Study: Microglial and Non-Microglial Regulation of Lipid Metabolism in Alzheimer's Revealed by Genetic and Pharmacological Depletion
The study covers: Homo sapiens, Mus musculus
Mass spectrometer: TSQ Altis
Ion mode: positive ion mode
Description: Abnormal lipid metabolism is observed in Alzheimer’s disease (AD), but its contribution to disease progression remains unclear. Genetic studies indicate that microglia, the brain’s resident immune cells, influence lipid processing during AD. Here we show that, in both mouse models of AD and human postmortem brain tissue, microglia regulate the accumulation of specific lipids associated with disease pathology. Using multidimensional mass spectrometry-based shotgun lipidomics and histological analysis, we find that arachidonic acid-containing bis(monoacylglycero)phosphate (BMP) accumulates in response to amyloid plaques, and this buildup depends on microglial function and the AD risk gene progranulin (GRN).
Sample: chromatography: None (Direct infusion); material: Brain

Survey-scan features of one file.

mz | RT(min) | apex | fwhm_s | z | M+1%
908.7 | 6.02 | 4.5e5 | 9 | - | -
846.7 | 6.02 | 4.5e5 | 8 | - | -
956.9 | 6.02 | 3.9e5 | 30 | - | -
613.0 | 6.03 | 6.5e5 | 15 | - | -
960.6 | 6.03 | 5.6e5 | 14 | 1 | 79
625.4 | 6.03 | 4.6e5 | 15 | - | -
973.2 | 6.03 | 4.5e5 | 19 | - | -
924.1 | 6.03 | 4.1e5 | 8 | - | -
611.4 | 6.05 | 7.4e5 | 55 | - | -
900.5 | 6.05 | 4.7e5 | 12 | - | -
743.9 | 6.05 | 4.1e5 | 6 | - | -
619.0 | 6.05 | 4.0e5 | 18 | - | -
871.8 | 6.05 | 4.0e5 | 8 | - | -
958.5 | 6.06 | 4.3e5 | 52 | - | -
641.6 | 6.07 | 6.6e5 | 14 | - | -
750.0 | 6.07 | 5.1e5 | 13 | - | -
828.8 | 6.07 | 4.8e5 | 17 | - | -
638.9 | 6.07 | 4.3e5 | 25 | - | -
728.4 | 6.07 | 4.1e5 | 22 | - | -
624.6 | 6.07 | 4.0e5 | 6 | - | -
628.7 | 6.07 | 3.9e5 | 6 | - | -
637.3 | 6.09 | 7.4e5 | 17 | - | -
665.4 | 6.09 | 4.9e5 | 63 | - | -
922.0 | 6.09 | 3.9e5 | 13 | - | -
641.0 | 6.10 | 6.1e5 | 7 | - | -
876.5 | 6.10 | 5.3e5 | 314 | - | -
875.5 | 6.10 | 4.6e5 | 31 | - | -
947.3 | 6.10 | 4.3e5 | 14 | - | -
934.6 | 6.10 | 4.3e5 | 27 | - | -
944.0 | 6.10 | 3.8e5 | 7 | - | -
600.9 | 6.11 | 5.7e5 | 8 | - | -
612.5 | 6.11 | 4.2e5 | 26 | - | -
861.7 | 6.11 | 4.1e5 | 10 | - | -
914.3 | 6.13 | 6.4e5 | 6 | - | -
614.9 | 6.13 | 4.7e5 | 22 | - | -
649.8 | 6.13 | 4.7e5 | 15 | - | -
963.0 | 6.13 | 4.0e5 | 26 | 1 | 85
965.5 | 6.13 | 3.8e5 | 32 | - | -
675.4 | 6.14 | 5.8e5 | 17 | 1 | 70
940.5 | 6.14 | 5.7e5 | 6 | - | -
